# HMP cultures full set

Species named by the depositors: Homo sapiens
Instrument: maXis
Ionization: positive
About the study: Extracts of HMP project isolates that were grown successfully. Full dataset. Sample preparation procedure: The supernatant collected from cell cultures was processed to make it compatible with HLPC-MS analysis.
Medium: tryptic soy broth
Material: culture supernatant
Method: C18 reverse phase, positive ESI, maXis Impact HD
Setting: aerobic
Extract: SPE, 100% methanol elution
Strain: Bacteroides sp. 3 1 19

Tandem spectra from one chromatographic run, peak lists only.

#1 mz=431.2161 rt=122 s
        mz  Intensity
    86.088      1.000
    87.092      0.044
   116.065      0.507
   157.057      0.090
   175.068      0.085
   203.064      0.211
   229.154      0.111
   270.145      0.035
   288.155      0.059
   316.151      0.188
   317.154      0.028
   330.201      0.028
   429.275      0.024

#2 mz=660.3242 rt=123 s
        mz  Intensity
    86.089      0.317
   116.065      0.057
   129.061      0.046
   129.096      0.082
   130.045      0.102
   133.055      0.144
   141.062      0.050
   147.070      0.063
   171.110      0.135
   175.105      0.046
   221.099      0.090
   244.091      0.139
   244.127      0.124
   249.096      0.164
   258.109      0.077
   259.090      0.065
   276.120      0.096
   278.123      0.225
   288.191      0.739
   289.194      0.071
   306.119      0.263
   391.147      0.095
   391.210      0.047
   419.205      0.108
   513.269      0.103
   642.313      0.057
   657.330      0.125
   660.324      1.000

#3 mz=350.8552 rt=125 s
        mz  Intensity
    84.037      0.360
    84.073      0.230
    86.089      0.466
   101.064      0.294
   110.066      1.000
   116.064      0.512
   120.074      0.196
   129.096      0.084
   130.079      0.079
   148.055      0.081
   155.088      0.470
   173.125      0.146
   181.096      0.075
   183.147      0.313
   191.078      0.086
   209.093      0.077
   213.122      0.628
   214.124      0.091
   221.104      0.107
   233.101      0.081
   235.121      0.209
   249.099      0.117
   259.133      0.352
   266.124      0.442
   315.153      0.557
   316.152      0.069
   340.671      0.072
   349.186      0.116

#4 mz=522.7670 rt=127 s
        mz  Intensity
    84.036      0.066
    84.072      0.135
    86.089      0.680
    87.092      0.057
   102.048      0.076
   116.065      0.066
   129.097      0.157
   130.045      0.072
   131.113      0.123
   148.056      0.263
   185.089      0.157
   201.122      0.061
   213.121      0.235
   235.091      0.199
   240.133      0.092
   242.149      0.174
   314.137      0.090
   332.146      1.000
   333.148      0.130
   356.190      0.151
   391.727      0.109
   392.229      0.077
   405.722      0.107
   449.242      0.078
   472.242      0.160
   513.758      0.094
   514.260      0.075
   522.765      0.211

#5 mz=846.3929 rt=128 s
        mz  Intensity
   120.075      0.067
   215.138      0.064
   217.132      0.049
   245.113      0.509
   246.116      0.063
   392.183      1.000
   393.185      0.203
   394.187      0.027
   455.215      0.032

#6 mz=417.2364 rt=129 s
        mz  Intensity
    84.037      0.081
    84.072      0.027
    86.089      1.000
    87.092      0.038
    96.036      0.026
   102.049      0.153
   141.061      0.101
   159.073      0.166
   169.130      0.027
   171.108      0.029
   173.124      0.040
   187.069      0.367
   188.068      0.022
   197.126      0.026
   199.102      0.029
   201.121      0.032
   215.140      0.026
   219.130      0.020
   231.169      0.402
   232.171      0.036
   272.160      0.091
   298.177      0.024
   300.155      0.124
   314.207      0.040
   399.227      0.022
   415.256      0.060

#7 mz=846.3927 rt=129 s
        mz  Intensity
   120.075      0.106
   215.137      0.069
   217.131      0.057
   245.113      0.568
   246.116      0.062
   392.183      1.000
   393.186      0.193
   394.190      0.023
   455.216      0.042

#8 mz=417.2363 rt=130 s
        mz  Intensity
    84.035      0.045
    86.089      1.000
    87.093      0.052
   102.047      0.124
   103.050      0.028
   110.065      0.028
   116.064      0.048
   120.076      0.070
   124.035      0.029
   129.096      0.038
   133.055      0.065
   141.060      0.067
   159.072      0.184
   171.109      0.039
   173.128      0.031
   187.070      0.346
   188.071      0.035
   197.122      0.027
   199.108      0.047
   215.139      0.074
   231.169      0.492
   232.172      0.046
   272.157      0.056
   284.127      0.040
   300.155      0.184
   301.166      0.032
   399.222      0.037
   415.255      0.041

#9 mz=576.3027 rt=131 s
        mz  Intensity
    84.036      0.140
    86.089      0.074
   110.065      0.346
   120.075      0.476
   155.088      0.244
   198.120      0.085
   213.122      0.423
   214.124      0.073
   215.135      0.173
   216.121      0.125
   217.083      0.098
   217.127      0.291
   226.118      0.128
   235.118      0.191
   245.127      0.449
   249.097      0.077
   266.123      0.236
   314.172      1.000
   315.173      0.147
   331.161      0.483
   363.179      0.143
   419.720      0.273
   420.224      0.122
   428.216      0.421
   429.224      0.081
   468.244      0.134
   573.318      0.099
   576.298      0.661

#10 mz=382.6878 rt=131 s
        mz  Intensity
    84.037      0.144
    84.073      0.094
    86.089      0.060
   102.048      0.184
   110.065      0.135
   120.074      0.057
   129.098      0.077
   130.082      0.059
   147.109      0.116
   167.078      0.419
   178.047      0.071
   185.089      0.117
   195.074      0.237
   196.058      0.321
   213.084      0.090
   217.131      0.206
   226.154      0.074
   244.165      1.000
   245.129      0.083
   245.166      0.115
   259.074      0.313
   277.085      0.096
   315.153      0.094
   341.683      0.336
   342.184      0.122
   350.688      0.084
   363.180      0.151
   363.681      0.063

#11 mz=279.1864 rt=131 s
        mz  Intensity
    84.037      0.103
    84.073      0.437
    86.089      0.193
   110.064      0.026
   116.065      1.000
   117.069      0.052
   120.074      0.028
   129.097      0.673
   130.100      0.034
   143.115      0.030
   155.114      0.028
   183.148      0.042
   185.162      0.026
   197.163      0.031
   199.147      0.042
   208.157      0.060
   210.157      0.065
   212.136      0.059
   213.118      0.024
   213.155      0.029
   227.139      0.046
   228.169      0.020
   230.148      0.258
   231.145      0.031
   238.156      0.029
   256.165      0.147
   263.176      0.023
   270.182      0.034

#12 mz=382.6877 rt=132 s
        mz  Intensity
    84.036      0.253
    84.073      0.212
    86.088      0.094
   101.063      0.108
   102.048      0.210
   110.065      0.302
   129.098      0.135
   130.080      0.097
   147.108      0.180
   155.087      0.119
   167.078      0.480
   178.046      0.134
   185.089      0.175
   195.074      0.333
   196.058      0.293
   217.128      0.236
   226.153      0.112
   244.165      1.000
   245.167      0.136
   259.074      0.321
   266.124      0.135
   277.084      0.125
   315.151      0.166
   341.683      0.343
   342.182      0.146
   350.687      0.124
   363.179      0.233
   363.682      0.095
